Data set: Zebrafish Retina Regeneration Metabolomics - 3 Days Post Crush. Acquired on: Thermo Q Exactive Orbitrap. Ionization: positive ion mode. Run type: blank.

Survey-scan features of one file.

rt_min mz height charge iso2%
1.41 122.097 4.6e7 - -
1.42 114.092 9.8e6 - -
1.55 130.159 4.6e6 - -
1.56 122.099 3.3e5 - -
1.62 108.081 5.0e6 - -
1.67 130.159 4.6e6 - -
1.69 122.097 4.7e7 1 -
1.69 137.107 2.0e5 - -
1.70 149.117 7.1e5 - -
1.72 114.092 9.8e6 - -
1.76 137.107 1.8e5 - -
1.81 123.100 4.0e6 - -
1.81 135.102 3.7e6 - -
1.84 130.159 4.5e6 - -
1.86 122.097 4.6e7 - -
1.89 122.096 4.7e7 - -
1.89 108.081 4.6e6 - -
1.91 114.092 1.0e7 - -
1.91 136.112 3.8e6 - -
1.93 137.107 1.7e5 - -
1.95 122.097 4.4e7 - -
1.98 163.133 5.5e5 - -
2.00 122.096 4.6e7 - -
2.00 137.107 1.8e5 - -
2.05 114.092 9.9e6 - -
2.07 130.159 6.1e6 - -
2.10 122.096 4.6e7 1 -
2.14 137.107 2.0e5 - -
2.19 122.097 4.6e7 - -
2.19 114.090 1.8e5 - -
2.19 185.117 6.5e4 - -
2.26 122.096 4.4e7 - -
2.30 185.117 7.0e4 - -
2.35 137.107 1.7e5 - -
2.38 130.159 4.3e6 - -
2.38 135.102 3.6e6 - -
2.40 114.092 9.6e6 - -
2.45 122.097 4.2e7 - -
2.45 137.107 1.9e5 - -
2.47 114.092 9.6e6 - -
2.49 130.159 5.0e6 - -
2.51 217.107 6.0e6 - -
2.52 114.092 9.7e6 - -
2.52 163.133 5.3e5 - -
2.58 135.102 3.6e6 - -
2.59 136.062 9.0e4 - -
2.63 114.092 9.5e6 - -
2.65 136.112 4.5e6 - -
2.65 185.117 7.8e4 - -
2.68 382.440 1.1e5 - -
2.68 122.101 6.5e4 - -
2.71 122.097 5.5e7 - -
2.71 130.159 6.5e6 - -
2.71 360.362 2.2e5 1 -
2.75 333.334 6.5e4 - -
2.77 114.092 9.2e6 - -
2.77 242.284 1.8e5 1 -
2.78 122.097 5.7e7 - -
2.78 158.964 7.5e4 - -
2.80 114.092 9.8e6 - -
2.80 137.107 1.7e5 - -
2.82 332.331 2.4e5 - -
2.84 131.962 8.5e4 - -
2.85 108.081 5.0e6 - -
2.85 147.984 9.4e4 - -
2.85 122.105 6.3e4 - -
2.87 122.087 6.2e4 - -
2.89 114.092 9.1e6 - -
2.89 186.009 7.6e4 - -
2.94 122.097 6.4e7 - -
2.94 198.221 6.4e4 - -
2.96 136.112 5.6e6 - -
2.96 150.128 4.3e6 - -
2.96 137.107 1.7e5 - -
2.98 130.159 9.5e6 1 -
2.99 123.100 5.4e6 - -
2.99 137.046 5.0e5 - -
3.01 159.028 1.2e5 - -
3.03 130.159 9.6e6 1 -
3.03 124.097 1.2e5 - -
3.05 277.191 1.5e5 - -
3.05 304.284 1.3e5 - -
3.05 316.321 1.1e5 - -
3.08 288.289 3.8e5 - -
3.10 242.211 6.3e4 - -
3.12 122.083 9.2e4 - -
3.12 183.080 6.3e4 - -
3.13 136.112 5.7e6 - -
3.13 131.930 6.2e4 - -
3.15 122.096 6.7e7 1 -
3.15 123.100 5.7e6 - -
3.17 139.123 1.5e5 - -
3.17 289.293 6.9e4 - -
3.19 114.092 8.5e6 - -
3.19 163.133 4.4e5 - -
3.20 122.096 6.4e7 - -
3.20 221.153 2.9e5 - -
3.20 127.075 6.4e4 - -
3.24 124.097 1.4e5 - -
3.24 122.083 6.3e4 - -
3.26 189.073 2.2e5 - -
3.26 114.074 1.4e5 - -
3.26 101.096 1.1e5 - -
3.33 297.082 2.8e5 - -
3.33 318.263 9.1e4 - -
3.33 82.066 6.7e4 - -
3.34 111.092 1.5e5 - -
3.34 118.123 7.1e4 - -
3.36 84.081 8.9e6 1 -
3.36 163.133 3.8e5 - -
3.36 298.082 6.5e4 - -
3.38 116.107 7.0e5 - -
3.38 223.063 2.4e5 - -
3.41 107.049 8.1e4 - -
3.45 84.081 8.4e6 - -
3.45 114.092 8.0e6 - -
3.48 122.097 3.6e7 - -
3.52 158.964 7.0e4 - -
3.53 127.073 4.7e5 - -
3.53 198.160 9.3e4 - -
3.53 121.065 6.7e4 - -
3.62 122.097 3.0e7 - -
3.62 84.081 7.8e6 - -
3.66 184.144 9.1e4 - -
3.73 114.092 7.9e6 - -
3.73 173.081 3.4e5 - -
3.73 170.129 8.3e4 - -
3.73 279.292 8.1e4 - -
3.74 84.081 6.8e6 - -
3.83 122.097 2.2e7 1 -
3.83 148.060 6.7e4 - -
3.87 162.907 1.1e5 - -
3.92 122.096 2.2e7 - -
4.01 122.097 1.8e7 - -
4.01 142.948 5.9e5 - -
4.01 156.113 1.7e5 - -
4.06 84.081 5.1e6 - -
4.11 114.092 7.6e6 - -
4.13 135.101 2.9e6 - -
4.15 163.123 4.4e5 - -
4.15 291.070 7.5e4 - -
4.18 241.203 7.9e5 - -
4.20 130.098 2.8e5 - -
4.20 123.941 1.1e5 - -
4.25 114.092 7.5e6 - -
4.29 142.097 1.5e5 - -
4.29 158.922 1.1e5 - -
4.30 114.092 7.6e6 - -
4.30 206.055 1.1e5 - -
4.37 122.097 1.2e7 - -
4.37 135.101 2.8e6 - -
4.37 114.893 6.6e4 - -
4.37 137.107 6.4e4 - -
4.41 122.097 1.4e7 - -
4.46 104.107 4.3e5 - -
4.48 126.066 8.1e4 - -
4.49 114.078 1.7e5 - -
4.51 122.097 1.1e7 - -
4.51 112.896 1.7e5 - -
4.51 172.106 8.5e4 - -
4.51 238.862 7.1e4 - -
4.53 114.092 7.5e6 - -
4.53 180.904 2.2e5 - -
4.53 96.922 2.1e5 - -
4.53 98.919 8.2e4 - -
4.56 150.112 6.8e5 1 -
4.58 135.102 2.8e6 - -
4.58 222.888 1.4e5 - -
4.58 143.154 8.1e4 - -
4.60 122.097 9.8e6 - -
4.60 168.074 1.7e5 - -
4.60 288.191 9.9e4 - -
4.62 158.104 9.7e4 - -
4.62 87.056 6.4e4 - -
4.63 164.930 5.6e5 - -
4.63 196.865 6.5e4 - -
4.65 82.945 1.8e5 - -
4.67 80.948 4.7e5 - -
4.70 106.087 8.4e5 - -
4.72 114.092 7.4e6 - -
4.72 146.165 1.6e6 1 -
4.72 129.139 1.2e5 - -
4.74 135.101 2.6e6 - -
4.74 160.181 8.2e4 - -
4.74 138.906 7.5e4 - -
4.79 114.092 7.2e6 - -
4.81 72.081 2.7e5 - -
4.86 115.123 3.6e5 1 -
4.88 117.139 2.9e5 - -
4.90 89.108 2.2e5 - -
4.93 139.123 2.5e5 1 -
4.93 145.170 2.2e5 - -
4.95 114.092 6.9e6 - -
4.95 87.092 2.8e5 - -
5.00 114.092 6.8e6 - -
5.02 114.092 7.0e6 - -
5.09 234.170 1.1e5 - -
5.09 167.154 7.6e4 - -
5.12 177.958 6.5e4 - -
5.14 222.994 7.1e4 - -
5.14 142.918 6.5e4 - -
5.14 144.957 6.1e4 - -
5.16 84.960 1.8e5 - -
5.16 159.969 8.1e4 - -
5.18 125.986 7.3e5 1 -
5.18 167.013 3.4e5 - -
5.19 143.997 1.6e5 - -
5.19 198.087 1.6e5 - -
5.19 262.165 8.7e4 - -
5.21 135.101 2.6e6 - -
5.21 156.077 7.9e5 1 -
5.26 110.072 9.1e4 - -
5.26 184.985 7.4e4 - -
5.30 114.092 6.8e6 - -
5.30 236.938 9.2e4 - -
5.35 175.119 7.1e4 - -
5.38 181.139 3.2e5 - -
5.40 135.101 2.5e6 - -
5.54 135.101 2.6e6 - -
5.54 173.081 3.1e5 - -
5.54 278.903 2.5e5 - -
5.56 338.869 6.8e4 - -
5.58 135.102 2.4e6 - -
5.59 313.881 1.9e5 1 -
5.59 162.907 1.3e5 - -
5.59 184.889 6.4e4 - -
5.61 263.899 1.3e5 - -
5.61 178.059 7.0e4 - -
5.63 152.947 2.0e5 - -
5.63 431.851 1.2e5 1 -
5.63 193.974 7.1e4 - -
5.65 135.101 2.6e6 - -
5.65 90.092 4.1e5 - -
5.65 381.869 1.1e5 - -
5.65 138.058 7.3e4 - -
5.66 353.874 6.6e4 - -
5.68 220.934 2.2e5 - -
5.70 300.885 1.6e5 - -
5.70 424.867 1.1e5 1 -
5.70 346.890 7.8e4 - -
5.72 90.977 1.6e6 - -
5.72 514.837 6.4e4 - -
5.73 288.922 3.1e5 - -
5.73 436.859 1.3e5 - -
5.73 356.909 8.4e4 - -
5.75 226.951 6.2e6 - -
5.75 424.896 8.3e4 - -
5.75 504.847 8.0e4 - -
5.75 270.977 6.6e4 - -
5.77 158.964 1.9e6 - -
5.79 204.134 9.4e5 - -
5.79 118.086 5.8e5 1 -
5.79 206.138 4.8e5 1 -
5.79 242.925 1.6e5 - -
5.79 141.138 1.3e5 - -
5.80 226.951 7.5e6 1 -
5.80 90.977 2.1e6 1 -
5.80 362.926 1.2e6 1 -
5.80 498.900 5.3e5 1 -
5.80 157.083 2.9e5 - -
5.80 702.863 2.1e5 - -
5.80 540.889 1.9e5 - -
5.80 194.117 1.0e5 - -
5.80 838.837 9.9e4 - -
5.82 430.913 1.2e6 1 3
5.82 294.939 4.3e5 - -
5.82 566.888 3.7e5 1 -
5.82 634.875 2.1e5 - -
5.82 770.850 1.0e5 - -
5.82 205.068 6.7e4 - -
5.84 113.108 7.8e5 1 -
5.84 104.071 2.6e5 - -
5.84 608.876 1.3e5 - -
5.84 205.138 8.1e4 - -
5.86 129.052 7.9e5 1 -
5.86 239.089 3.6e5 1 -
5.86 472.901 1.9e5 - -
5.86 233.078 1.2e5 - -
5.86 261.109 7.3e4 - -
5.86 226.947 6.2e4 - -
5.87 135.101 2.6e6 - -
5.87 216.922 2.5e5 - -
5.87 243.941 9.8e4 - -
5.87 512.867 8.1e4 - -
5.87 218.919 7.8e4 - -
5.87 444.880 6.8e4 - -
5.87 376.893 6.3e4 - -
5.89 122.081 1.2e6 - -
5.89 144.063 4.5e5 - -
5.89 414.877 6.9e4 - -
5.91 165.991 2.8e5 - -
5.91 300.885 2.0e5 - -
5.91 346.890 9.1e4 - -
5.91 135.003 8.8e4 - -
5.93 249.915 8.2e4 - -
5.94 278.903 4.1e5 - -
5.96 424.867 1.1e5 - -
5.96 345.897 1.0e5 - -
5.98 277.910 2.3e5 1 -
5.98 166.107 7.0e4 - -
5.98 162.907 6.2e4 - -
6.00 114.092 7.3e6 - -
6.00 80.948 1.2e5 - -
6.00 122.027 8.4e4 - -
6.00 317.902 7.8e4 - -
6.00 279.902 6.5e4 - -
6.01 138.058 1.5e5 - -
6.01 120.048 1.0e5 - -
6.05 223.988 9.3e4 - -
6.05 338.869 7.7e4 - -
6.08 107.967 2.1e5 - -
6.12 114.092 7.2e6 - -
6.12 122.097 2.9e6 - -
6.12 135.101 2.7e6 - -
6.12 218.936 1.4e5 - -
6.17 247.165 1.4e5 - -
6.20 132.077 1.8e6 - -
6.20 154.059 2.3e5 - -
6.20 136.048 1.8e5 - -
6.20 176.041 6.4e4 - -
6.22 365.105 5.1e5 - -
6.24 156.964 1.1e5 - -
6.27 178.945 8.4e4 - -
6.31 198.087 4.0e5 1 -
6.34 144.065 1.1e5 - -
6.34 301.141 7.8e4 - -
6.38 135.101 2.8e6 - -
6.38 305.858 7.4e4 - -
6.43 162.112 3.9e5 1 -
6.43 222.888 9.4e4 - -
6.43 283.876 7.4e4 - -
6.45 122.097 2.9e6 - -
6.48 120.003 1.3e5 - -
6.50 122.097 2.9e6 - -
6.55 212.103 9.2e4 - -
6.59 249.907 7.0e4 - -
6.62 147.076 1.0e5 - -
6.62 169.058 9.1e4 - -
6.62 191.040 7.2e4 - -
6.64 152.947 1.4e5 - -
6.66 153.024 9.9e4 - -
6.68 178.993 6.9e4 - -
6.69 114.092 7.3e6 - -
6.73 365.105 8.0e4 - -
6.76 178.059 6.8e4 - -
6.80 206.055 1.5e5 - -
6.80 157.170 9.3e4 - -
6.82 192.024 1.6e5 - -
6.82 216.985 1.5e5 - -
6.82 195.003 1.2e5 - -
6.82 214.006 8.6e4 - -
6.82 311.983 6.8e4 - -
6.83 114.092 7.0e6 - -
6.83 148.060 3.6e5 - -
6.85 173.021 8.1e4 - -
6.87 232.917 1.9e5 - -
6.89 226.900 8.0e4 - -
6.90 114.092 7.4e6 - -
6.90 164.930 1.6e6 - -
6.90 284.888 3.0e5 - -
6.92 404.847 1.5e5 - -
6.92 204.918 1.2e5 - -
6.92 222.929 6.4e4 - -
6.94 124.938 2.2e5 - -
6.94 326.014 8.2e4 - -
6.94 336.943 7.4e4 - -
6.95 376.848 1.3e5 - -
6.95 742.742 6.6e4 - -
6.97 202.064 8.3e5 1 5
6.97 502.824 3.2e5 - -
6.97 600.801 1.7e5 - -
6.97 130.050 1.6e5 - -
6.97 622.783 1.5e5 - -
6.97 496.807 1.4e5 - -
6.97 616.766 7.8e4 - -
6.97 300.891 6.3e4 - -
6.99 262.907 2.6e6 - -
6.99 382.865 1.2e6 - -
6.99 354.866 2.2e5 - -
6.99 244.896 2.1e5 - -
6.99 176.103 9.6e4 - -
6.99 158.922 7.7e4 - -
6.99 522.798 7.0e4 - -
7.01 142.948 4.6e6 - -
7.01 278.880 7.1e4 - -
7.02 474.825 2.0e5 - -
7.02 200.049 1.6e5 - -
7.02 402.839 1.4e5 - -
7.02 198.087 1.3e5 - -
7.02 500.816 8.2e4 - -
7.02 594.784 7.7e4 - -
7.02 275.934 7.5e4 - -
7.04 114.092 7.5e6 - -
7.04 308.091 2.1e6 1 4
7.04 240.925 4.7e5 - -
7.04 330.073 2.7e5 - -
7.04 360.883 2.6e5 - -
7.04 480.842 1.5e5 - -
7.04 147.076 1.0e5 - -
7.04 572.802 8.8e4 - -
